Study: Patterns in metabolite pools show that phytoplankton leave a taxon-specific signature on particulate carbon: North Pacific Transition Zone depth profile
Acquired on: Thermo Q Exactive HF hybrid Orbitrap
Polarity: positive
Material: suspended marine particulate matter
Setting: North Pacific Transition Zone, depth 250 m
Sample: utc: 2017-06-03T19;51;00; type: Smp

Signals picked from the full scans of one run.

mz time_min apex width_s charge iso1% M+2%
112.062 4.16 2.7e4 9 - - -
130.061 4.16 2.6e4 11 - - -
176.093 4.18 3.4e4 36 - - -
187.097 4.18 3.4e4 28 - - -
98.080 4.18 3.1e4 19 - - -
230.118 4.18 2.5e4 5 - - -
85.040 4.19 1.0e5 16 - - -
160.133 4.19 2.5e4 11 - - -
115.087 4.21 1.2e5 17 - - -
262.144 4.21 3.5e4 28 - - -
220.133 4.21 3.0e4 28 - - -
140.071 4.21 2.7e4 34 - - -
162.066 4.21 2.7e4 9 - - -
120.102 4.22 5.8e4 9 - - -
146.093 4.22 4.4e4 16 - - -
506.040 4.22 3.1e4 24 - - -
336.148 4.22 2.6e4 7 - - -
211.300 4.24 3.9e4 12 - - -
147.931 4.24 3.8e4 68 - - -
212.895 4.24 3.8e4 13 - - -
199.144 4.24 3.2e4 12 - - -
156.138 4.24 3.0e4 23 - - -
132.077 4.24 2.8e4 13 - - -
316.285 4.26 3.7e4 127 - - -
295.117 4.26 3.3e4 31 - - -
243.135 4.26 3.3e4 13 - - -
133.076 4.26 3.1e4 8 - - -
145.097 4.27 3.8e4 97 - - -
406.223 4.27 3.8e4 34 - - -
211.108 4.27 3.0e4 30 - - -
98.097 4.27 2.9e4 22 - - -
154.061 4.27 2.9e4 28 - - -
168.088 4.27 2.8e4 16 - - -
156.991 4.27 2.5e4 8 - - -
282.170 4.29 3.0e4 9 - - -
106.066 4.29 2.8e4 30 - - -
152.107 4.29 2.7e4 8 - - -
492.324 4.29 2.7e4 4 - - -
194.104 4.29 2.6e4 6 - - -
149.931 4.30 3.8e4 70 - - -
120.081 4.30 3.1e4 13 - - -
183.113 4.32 3.0e4 25 - - -
161.071 4.32 2.8e4 24 - - -
124.041 4.33 4.0e4 12 - - -
210.076 4.33 3.8e4 14 - - -
203.129 4.33 3.1e4 37 - - -
210.124 4.33 3.1e4 13 - - -
192.088 4.33 3.0e4 11 - - -
233.140 4.33 2.6e4 19 - - -
163.123 4.33 2.6e4 5 - - -
244.264 4.35 4.6e4 112 - - -
342.218 4.35 3.9e4 42 - - -
226.108 4.35 3.6e4 35 - - -
215.103 4.35 3.0e4 18 - - -
308.197 4.35 2.9e4 29 - - -
133.105 4.36 4.9e4 134 - - -
105.045 4.36 4.1e4 106 - - -
242.284 4.36 3.3e4 38 - - -
113.035 4.36 2.9e4 29 - - -
147.055 4.38 3.2e4 17 - - -
234.135 4.38 3.1e4 19 - - -
238.119 4.38 2.6e4 13 - - -
100.051 4.39 3.3e4 27 - - -
93.045 4.41 3.6e4 14 - - -
188.118 4.41 3.5e4 12 - - -
107.086 4.41 3.1e4 8 - - -
340.123 4.42 4.8e4 58 - - -
225.123 4.42 3.7e4 45 - - -
108.056 4.42 3.7e4 49 - - -
211.300 4.42 3.7e4 15 - - -
212.895 4.42 3.6e4 5 - - -
161.082 4.44 3.1e4 11 - - -
169.134 4.44 3.0e4 9 - - -
162.066 4.44 2.7e4 8 - - -
354.051 4.45 4.6e4 96 - - -
311.020 4.45 3.5e4 48 - - -
130.061 4.45 3.2e4 23 - - -
172.097 4.45 3.0e4 6 - - -
242.158 4.45 2.9e4 13 - - -
366.210 4.45 2.7e4 6 - - -
717.126 4.45 2.5e4 6 - - -
141.047 4.47 3.0e4 19 - - -
243.134 4.47 2.9e4 8 - - -
420.332 4.47 2.7e4 11 - - -
155.093 4.47 2.5e4 13 - - -
399.912 4.48 1.4e5 72 - - -
73.077 4.48 4.0e4 80 - - -
112.062 4.48 3.0e4 17 - - -
222.124 4.48 2.9e4 13 - - -
89.035 4.48 2.9e4 10 - - -
421.233 4.52 4.3e4 28 - - -
230.103 4.52 4.1e4 17 - - -
165.139 4.52 3.4e4 20 - - -
258.170 4.52 3.4e4 20 - - -
167.101 4.55 3.0e4 28 - - -
249.123 4.55 2.6e4 11 - - -
479.192 4.56 9.2e4 20 - - -
279.019 4.56 3.6e4 26 - - -
578.274 4.56 2.7e4 7 - - -
164.070 4.56 2.6e4 6 - - -
